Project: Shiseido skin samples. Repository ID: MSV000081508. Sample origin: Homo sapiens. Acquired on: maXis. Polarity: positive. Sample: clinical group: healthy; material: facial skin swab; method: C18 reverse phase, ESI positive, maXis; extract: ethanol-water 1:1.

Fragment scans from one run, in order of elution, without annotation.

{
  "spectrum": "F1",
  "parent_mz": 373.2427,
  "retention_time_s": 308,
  "msms": [[89.065, 10], [145.066, 6], [226.218, 7], [243.019, 8], [252.235, 7], [254.246, 17], [268.851, 7], [293.077, 7], [294.190, 13], [313.215, 100], [314.219, 8], [314.878, 4], [336.895, 6], [342.949, 9], [343.890, 7], [349.006, 3], [351.284, 3], [355.875, 10], [363.167, 9], [363.892, 6], [368.879, 10], [371.215, 5]]
}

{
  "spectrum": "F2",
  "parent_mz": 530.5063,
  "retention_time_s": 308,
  "msms": [[109.102, 43], [131.110, 49], [140.989, 45], [191.128, 74], [237.973, 34], [246.027, 41], [248.908, 34], [269.134, 40], [271.890, 41], [277.145, 32], [279.227, 35], [309.171, 45], [332.219, 47], [357.196, 50], [357.819, 48], [359.870, 40], [368.261, 35], [379.203, 47], [396.484, 43], [397.835, 38], [410.759, 53], [429.945, 36], [447.249, 32], [465.804, 31], [477.135, 44], [493.963, 32], [494.809, 36], [499.999, 32], [507.500, 100], [510.730, 54], [512.017, 49], [514.425, 47], [517.009, 61], [522.014, 55], [527.326, 34], [527.911, 37]]
}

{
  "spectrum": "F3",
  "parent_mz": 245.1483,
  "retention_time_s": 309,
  "msms": [[83.052, 12], [199.081, 4], [226.035, 7], [226.117, 16], [226.177, 10], [227.135, 12], [227.932, 13], [229.151, 16], [235.124, 14], [236.145, 12], [237.031, 17], [245.150, 100]]
}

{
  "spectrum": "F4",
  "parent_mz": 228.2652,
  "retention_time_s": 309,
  "msms": [[99.042, 4], [135.056, 6], [186.933, 5], [190.916, 7], [191.937, 2], [201.114, 5], [210.186, 3], [211.982, 4], [217.081, 8], [219.752, 4], [219.877, 1], [228.268, 100]]
}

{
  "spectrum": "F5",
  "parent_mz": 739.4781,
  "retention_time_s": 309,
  "msms": [[147.103, 5], [175.062, 7], [199.083, 5], [235.147, 6], [317.155, 4], [343.052, 4], [345.160, 4], [347.155, 5], [360.151, 5], [373.122, 7], [411.335, 4], [437.185, 4], [440.217, 5], [477.316, 4], [481.291, 5], [492.771, 5], [511.246, 7], [514.405, 4], [517.164, 4], [517.447, 5], [529.716, 4], [531.838, 8], [563.288, 5], [581.297, 6], [586.201, 6], [614.301, 6], [633.752, 5], [643.000, 4], [672.782, 4], [684.692, 7], [687.013, 5], [701.267, 4], [705.442, 5], [722.469, 4], [737.438, 5], [739.481, 100]]
}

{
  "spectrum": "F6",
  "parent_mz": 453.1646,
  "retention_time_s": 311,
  "msms": [[99.041, 7], [111.081, 6], [138.996, 10], [175.091, 5], [177.111, 6], [189.099, 8], [193.945, 6], [209.138, 7], [223.152, 5], [259.080, 6], [280.921, 6], [283.180, 6], [285.988, 6], [289.889, 5], [297.196, 7], [329.193, 6], [330.009, 7], [354.180, 5], [371.206, 7], [372.041, 7], [383.265, 5], [390.068, 5], [391.206, 6], [399.862, 9], [406.086, 7], [414.861, 5], [432.058, 6], [434.057, 5], [434.131, 13], [435.874, 8], [437.192, 12], [448.040, 5], [450.054, 6], [453.169, 100]]
}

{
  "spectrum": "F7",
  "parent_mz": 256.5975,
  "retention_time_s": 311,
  "msms": [[98.966, 18], [107.086, 19], [110.973, 25], [112.994, 33], [133.087, 26], [135.081, 93], [140.984, 22], [141.038, 28], [147.003, 32], [149.034, 23], [154.997, 16], [156.043, 44], [158.996, 23], [160.048, 26], [161.059, 34], [169.049, 58], [178.052, 68], [178.093, 27], [185.007, 24], [191.037, 22], [203.024, 20], [207.026, 21], [221.986, 11], [225.069, 12], [227.055, 35], [227.205, 21], [228.184, 9], [236.082, 99], [239.153, 47], [245.058, 28], [245.089, 100], [248.059, 24], [251.053, 28], [254.096, 77], [254.148, 16]]
}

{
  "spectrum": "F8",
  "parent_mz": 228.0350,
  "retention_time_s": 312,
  "msms": [[98.997, 17], [138.996, 100], [139.996, 17], [140.997, 41], [163.126, 6], [170.953, 10], [191.940, 16], [200.938, 25], [209.950, 13], [217.914, 6], [218.027, 30], [220.032, 22], [222.855, 6], [226.035, 14], [228.035, 16]]
}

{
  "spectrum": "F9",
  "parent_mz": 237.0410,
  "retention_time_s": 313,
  "msms": [[107.084, 3], [108.085, 7], [134.993, 11], [138.841, 11], [138.885, 7], [138.994, 100], [139.997, 13], [140.046, 3], [140.990, 12], [212.039, 6], [215.912, 5], [217.033, 4], [217.139, 4], [217.175, 8], [219.047, 11], [225.234, 9], [228.031, 14]]
}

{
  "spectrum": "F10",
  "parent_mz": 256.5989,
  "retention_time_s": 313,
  "msms": [[133.088, 23], [135.082, 39], [137.025, 41], [138.998, 19], [140.997, 36], [213.112, 33], [221.116, 37], [221.172, 44], [228.031, 46], [245.090, 100], [249.043, 39], [254.090, 12]]
}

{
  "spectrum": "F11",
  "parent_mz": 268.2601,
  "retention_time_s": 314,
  "msms": [[97.103, 10], [189.995, 7], [204.036, 5], [221.185, 5], [227.057, 5], [231.926, 6], [249.137, 8], [251.187, 6], [268.261, 100]]
}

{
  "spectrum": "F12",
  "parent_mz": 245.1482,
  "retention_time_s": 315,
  "msms": [[205.115, 12], [207.055, 11], [245.149, 100]]
}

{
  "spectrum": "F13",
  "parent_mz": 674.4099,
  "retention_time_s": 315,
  "msms": [[89.060, 4], [103.075, 9], [117.094, 7], [129.089, 4], [133.086, 14], [147.104, 5], [161.121, 6], [171.103, 6], [173.121, 4], [175.143, 4], [177.110, 5], [237.171, 4], [250.053, 4], [252.871, 4], [262.948, 5], [265.128, 4], [277.158, 3], [297.178, 4], [304.144, 3], [346.895, 4], [378.847, 6], [394.309, 3], [450.767, 4], [478.230, 4], [489.856, 5], [520.268, 4], [523.321, 4], [535.322, 4], [577.154, 5], [584.786, 3], [608.373, 4], [609.866, 4], [671.387, 7], [671.939, 15], [672.440, 17], [674.413, 100]]
}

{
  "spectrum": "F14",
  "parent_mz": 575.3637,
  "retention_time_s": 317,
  "msms": [[89.058, 28], [103.076, 100], [104.080, 16], [109.063, 17], [117.090, 60], [133.088, 47], [149.086, 25], [161.116, 65], [162.115, 26], [175.130, 18], [179.123, 17], [189.111, 27], [191.128, 18], [199.088, 16], [219.156, 17], [221.063, 19], [227.159, 17], [231.213, 16], [253.898, 18], [258.139, 21], [263.173, 19], [278.184, 16], [292.898, 20], [297.185, 18], [333.200, 29], [336.826, 17], [359.218, 24], [367.252, 21], [382.243, 21], [386.476, 23], [403.230, 27], [451.840, 17], [494.296, 31], [522.754, 23], [543.334, 17], [550.189, 27]]
}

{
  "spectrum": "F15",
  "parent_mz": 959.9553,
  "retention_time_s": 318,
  "msms": [[137.067, 50], [248.996, 33], [344.199, 44], [373.219, 33], [393.309, 29], [406.215, 56], [440.046, 61], [487.905, 67], [497.983, 31], [505.291, 45], [525.302, 39], [527.214, 49], [583.176, 41], [602.785, 57], [674.919, 42], [684.776, 32], [713.290, 26], [759.101, 61], [760.768, 100], [770.191, 48], [776.802, 43], [780.947, 39], [797.184, 77], [814.364, 21], [832.572, 30], [848.495, 45], [867.596, 56], [868.788, 29], [881.067, 27], [900.321, 40], [910.606, 49], [913.637, 28], [926.379, 34], [937.984, 47], [940.653, 40], [955.656, 22]]
}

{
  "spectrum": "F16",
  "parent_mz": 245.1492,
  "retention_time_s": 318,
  "msms": [[109.100, 14], [124.993, 8], [160.978, 9], [186.017, 13], [210.955, 15], [217.142, 5], [239.936, 11], [245.151, 100]]
}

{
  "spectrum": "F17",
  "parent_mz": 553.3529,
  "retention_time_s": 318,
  "msms": [[103.077, 100], [117.092, 91], [131.064, 33], [131.107, 31], [133.084, 77], [147.104, 68], [161.113, 100], [165.123, 42], [175.133, 52], [177.111, 40], [185.138, 40], [191.124, 89], [205.138, 47], [214.145, 40], [245.139, 38], [249.169, 42], [260.159, 34], [271.150, 38], [288.190, 35], [305.350, 47], [307.218, 37], [347.139, 50], [368.969, 39], [373.221, 43], [387.224, 35], [401.215, 43], [452.171, 36], [455.275, 50], [464.302, 38], [498.808, 32], [520.325, 33], [521.321, 45], [526.990, 38], [527.519, 50], [551.273, 42], [551.322, 50]]
}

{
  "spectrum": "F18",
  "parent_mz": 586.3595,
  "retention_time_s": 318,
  "msms": [[89.072, 7], [103.074, 33], [117.091, 7], [125.096, 8], [127.080, 9], [147.099, 7], [178.116, 7], [191.126, 7], [221.135, 10], [235.152, 7], [239.150, 6], [275.148, 16], [277.012, 8], [299.158, 6], [305.149, 6], [307.152, 6], [381.802, 6], [390.865, 6], [405.441, 8], [410.844, 6], [417.275, 6], [447.263, 8], [453.092, 9], [455.847, 6], [471.098, 8], [478.138, 9], [500.295, 7], [544.976, 7], [565.432, 7], [566.785, 12], [569.225, 10], [569.376, 7], [577.348, 6], [583.351, 10], [583.858, 13], [586.359, 100]]
}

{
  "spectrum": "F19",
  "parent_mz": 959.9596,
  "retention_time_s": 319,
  "msms": [[123.078, 10], [283.152, 11], [309.193, 9], [432.768, 8], [435.279, 5], [453.951, 9], [502.218, 11], [597.238, 6], [608.018, 4], [636.034, 6], [683.641, 9], [691.370, 6], [702.162, 9], [750.154, 8], [763.685, 6], [795.908, 8], [796.703, 6], [805.917, 9], [810.684, 5], [822.574, 5], [845.241, 6], [851.552, 5], [854.826, 7], [874.211, 8], [877.652, 9], [886.630, 6], [908.579, 6], [911.622, 5], [913.285, 10], [922.013, 5], [925.029, 5], [926.643, 6], [944.019, 7], [953.213, 5], [957.967, 5], [959.967, 100]]
}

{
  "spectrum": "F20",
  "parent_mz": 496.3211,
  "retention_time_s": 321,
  "msms": [[81.070, 39], [103.074, 73], [117.091, 100], [118.097, 33], [133.085, 41], [147.100, 49], [147.117, 39], [161.115, 62], [172.107, 33], [187.134, 38], [191.123, 46], [199.095, 32], [209.129, 39], [256.974, 35], [267.094, 37], [286.852, 28], [293.214, 32], [295.209, 27], [314.295, 28], [319.167, 32], [342.677, 43], [345.120, 49], [357.259, 35], [359.358, 30], [392.865, 34], [399.204, 28], [399.983, 28], [424.998, 28], [430.495, 27], [438.850, 30], [441.998, 32], [487.295, 43], [493.304, 26], [496.318, 55]]
}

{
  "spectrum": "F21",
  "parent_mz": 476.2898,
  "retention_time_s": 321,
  "msms": [[103.075, 30], [107.089, 14], [117.091, 40], [131.107, 26], [147.098, 18], [149.012, 19], [161.117, 20], [167.081, 21], [183.028, 15], [191.126, 15], [197.988, 13], [209.130, 20], [219.159, 14], [248.924, 14], [253.141, 15], [257.921, 15], [263.075, 13], [275.112, 15], [285.357, 18], [299.093, 13], [318.701, 13], [333.186, 13], [337.170, 19], [349.890, 16], [361.871, 15], [371.837, 20], [385.166, 12], [396.824, 12], [441.244, 35], [453.251, 15], [454.990, 13], [455.227, 13], [464.086, 12], [473.786, 45], [474.304, 22], [476.296, 100]]
}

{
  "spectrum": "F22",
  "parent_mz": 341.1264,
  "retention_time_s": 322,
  "msms": [[95.083, 12], [99.988, 13], [115.037, 13], [136.925, 13], [154.929, 16], [158.141, 4], [161.129, 7], [168.099, 10], [172.943, 13], [184.207, 7], [189.135, 10], [190.953, 43], [206.887, 11], [208.962, 11], [210.888, 8], [210.950, 2], [279.138, 10], [296.233, 8], [303.852, 3], [305.109, 8], [305.196, 10], [307.110, 7], [307.143, 8], [308.298, 14], [313.873, 15], [322.151, 9], [325.200, 4], [332.854, 10], [341.126, 100]]
}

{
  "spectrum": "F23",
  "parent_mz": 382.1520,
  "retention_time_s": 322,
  "msms": [[154.930, 18], [163.892, 5], [172.941, 23], [183.996, 29], [189.168, 22], [189.881, 7], [190.948, 39], [191.138, 21], [208.962, 36], [222.133, 5], [231.131, 22], [250.903, 12], [271.019, 13], [277.134, 17], [280.127, 16], [305.109, 48], [341.102, 17], [341.132, 95], [342.133, 43], [343.119, 20], [344.875, 33], [349.115, 13], [351.943, 15], [359.136, 100], [361.129, 23], [362.146, 11], [362.881, 19], [363.130, 10], [364.152, 26], [365.133, 21], [367.147, 35], [375.123, 21], [375.840, 15], [377.150, 49], [378.210, 5]]
}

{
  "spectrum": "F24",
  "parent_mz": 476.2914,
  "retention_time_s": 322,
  "msms": [[89.061, 55], [117.079, 33], [133.084, 83], [147.098, 37], [159.101, 42], [161.110, 45], [165.139, 40], [177.113, 100], [202.102, 39], [216.128, 36], [228.061, 34], [257.136, 31], [262.102, 42], [265.212, 32], [267.168, 42], [285.166, 32], [291.112, 52], [310.834, 39], [310.900, 44], [315.183, 35], [316.198, 40], [353.149, 32], [364.252, 35], [368.276, 49], [374.798, 32], [378.872, 44], [389.223, 36], [393.236, 50], [401.256, 43], [423.241, 42], [426.799, 33], [449.264, 34], [465.265, 48], [473.856, 33], [474.313, 47]]
}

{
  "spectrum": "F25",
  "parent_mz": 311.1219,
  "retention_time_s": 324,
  "msms": [[84.053, 5], [117.994, 4], [142.936, 27], [144.934, 4], [153.099, 5], [250.857, 7], [268.259, 1], [311.125, 100]]
}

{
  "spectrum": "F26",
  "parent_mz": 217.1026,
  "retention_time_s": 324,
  "msms": [[105.032, 20], [106.039, 11], [113.987, 8], [174.966, 7], [178.993, 2], [195.048, 8], [197.000, 7], [217.104, 100]]
}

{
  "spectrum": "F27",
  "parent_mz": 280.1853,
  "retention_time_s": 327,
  "msms": [[117.028, 20], [133.063, 15], [155.188, 11], [213.953, 19], [244.076, 3], [252.081, 13], [280.183, 100]]
}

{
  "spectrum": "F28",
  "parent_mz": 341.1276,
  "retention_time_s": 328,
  "msms": [[136.917, 15], [141.067, 17], [156.960, 11], [158.994, 19], [174.937, 12], [190.953, 48], [208.960, 38], [221.115, 17], [240.229, 8], [253.124, 11], [258.109, 11], [269.077, 14], [314.917, 18], [320.987, 10], [321.187, 10], [323.123, 7], [324.116, 15], [325.145, 17], [325.248, 10], [334.148, 14], [339.253, 20], [341.131, 100]]
}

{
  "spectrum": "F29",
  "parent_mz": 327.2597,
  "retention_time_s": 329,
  "msms": [[128.068, 8], [167.140, 14], [226.214, 61], [226.236, 18], [227.225, 11], [228.220, 10], [282.269, 9], [284.087, 5], [299.265, 11], [305.200, 7], [310.041, 4], [312.982, 4], [318.832, 8], [325.273, 9], [327.261, 100]]
}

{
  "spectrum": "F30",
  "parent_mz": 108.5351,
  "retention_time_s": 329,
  "msms": [[79.018, 100], [89.941, 46], [90.017, 5], [100.030, 46]]
}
